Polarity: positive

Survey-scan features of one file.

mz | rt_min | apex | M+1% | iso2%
449.262 | 2.46 | 5.8e3 | 46 | -
126.994 | 2.46 | 5.2e3 | - | -
434.873 | 2.47 | 7.7e3 | 77 | -
506.271 | 2.47 | 7.5e3 | 54 | -
436.198 | 2.47 | 6.7e3 | - | -
506.515 | 2.47 | 5.6e3 | - | -
458.553 | 2.48 | 1.6e4 | 71 | -
470.721 | 2.48 | 9.8e3 | 88 | -
461.248 | 2.48 | 8.1e3 | 83 | -
309.175 | 2.48 | 6.4e3 | - | -
236.999 | 2.48 | 5.9e3 | - | -
687.821 | 2.48 | 4.5e3 | 57 | -
491.759 | 2.48 | 4.5e3 | 55 | -
691.368 | 2.48 | 4.3e3 | 76 | -
301.119 | 2.48 | 1.4e4 | 14 | -
477.563 | 2.48 | 5.7e3 | 80 | -
384.773 | 2.49 | 1.4e4 | 48 | -
534.741 | 2.49 | 8.9e3 | 30 | -
535.251 | 2.49 | 4.9e3 | - | -
239.966 | 2.49 | 6.8e3 | - | -
128.019 | 2.50 | 1.6e4 | - | -
174.021 | 2.50 | 9.0e3 | - | -
591.275 | 2.50 | 6.5e3 | 45 | -
520.244 | 2.50 | 5.1e3 | 70 | -
712.365 | 2.50 | 4.6e3 | - | -
712.227 | 2.50 | 4.2e3 | - | -
454.246 | 2.50 | 4.1e3 | - | -
438.910 | 2.50 | 3.9e3 | - | -
460.244 | 2.51 | 4.4e3 | - | -
269.126 | 2.51 | 1.7e4 | - | -
188.070 | 2.51 | 7.1e3 | - | -
305.700 | 2.51 | 4.3e3 | 41 | -
88.950 | 2.52 | 2.8e4 | - | -
198.939 | 2.52 | 2.0e4 | - | -
285.099 | 2.52 | 1.4e4 | - | -
273.955 | 2.52 | 1.1e4 | - | -
100.110 | 2.52 | 1.1e4 | - | -
77.038 | 2.52 | 9.2e3 | - | -
259.988 | 2.52 | 8.5e3 | - | -
558.288 | 2.52 | 7.1e3 | - | -
229.144 | 2.52 | 4.9e3 | - | -
445.238 | 2.52 | 4.6e3 | - | -
216.949 | 2.52 | 3.8e3 | - | -
585.375 | 2.52 | 9.9e3 | - | -
364.184 | 2.52 | 6.1e3 | - | -
466.436 | 2.52 | 4.4e3 | - | -
534.255 | 2.53 | 6.7e3 | 67 | -
582.793 | 2.53 | 4.4e3 | 92 | -
540.528 | 2.53 | 4.3e3 | - | -
583.048 | 2.53 | 4.3e3 | 42 | -
120.080 | 2.53 | 4.0e3 | - | -
466.840 | 2.53 | 4.0e3 | - | -
490.212 | 2.53 | 3.7e3 | - | -
402.166 | 2.53 | 3.7e3 | - | -
523.231 | 2.53 | 2.1e4 | 74 | -
392.677 | 2.53 | 1.9e4 | 38 | -
765.371 | 2.53 | 1.9e4 | 77 | -
392.928 | 2.53 | 1.5e4 | - | -
255.945 | 2.53 | 1.5e4 | - | -
535.878 | 2.53 | 5.3e3 | - | -
517.909 | 2.53 | 5.2e3 | 107 | -
129.979 | 2.53 | 4.8e3 | - | -
402.420 | 2.53 | 3.8e3 | - | -
195.087 | 2.54 | 4.4e3 | - | -
130.158 | 2.54 | 1.0e4 | - | -
533.276 | 2.54 | 8.2e3 | 60 | -
396.872 | 2.54 | 7.9e3 | - | -
533.955 | 2.54 | 5.0e3 | - | -
176.554 | 2.54 | 4.7e3 | - | -
533.529 | 2.55 | 8.1e3 | - | -
588.031 | 2.55 | 6.2e3 | - | -
218.974 | 2.55 | 5.1e3 | - | -
344.226 | 2.56 | 1.9e4 | - | -
350.183 | 2.56 | 7.3e3 | 23 | -
365.154 | 2.56 | 5.7e3 | - | -
126.994 | 2.56 | 5.2e3 | - | -
587.788 | 2.56 | 3.8e3 | 109 | -
637.306 | 2.57 | 6.1e3 | 93 | -
644.633 | 2.57 | 4.7e3 | 114 | -
231.101 | 2.57 | 3.8e3 | - | -
654.326 | 2.57 | 3.7e3 | - | -
346.140 | 2.57 | 5.4e3 | 42 | -
547.761 | 2.57 | 5.2e3 | 52 | -
545.622 | 2.58 | 5.8e3 | 84 | -
126.990 | 2.58 | 4.8e3 | - | -
147.035 | 2.58 | 4.3e3 | - | -
526.293 | 2.58 | 5.5e3 | - | -
526.043 | 2.58 | 5.3e3 | 60 | -
472.289 | 2.59 | 1.2e4 | 45 | -
583.781 | 2.59 | 7.3e3 | - | -
246.170 | 2.59 | 2.0e4 | - | -
578.435 | 2.59 | 9.1e3 | - | -
564.817 | 2.59 | 4.3e3 | - | -
660.780 | 2.60 | 2.1e4 | - | -
679.357 | 2.60 | 1.6e4 | - | -
594.309 | 2.60 | 1.1e4 | - | -
578.308 | 2.60 | 9.5e3 | - | -
583.287 | 2.60 | 8.7e3 | - | -
661.211 | 2.60 | 7.0e3 | 105 | -
770.407 | 2.60 | 6.6e3 | 53 | -
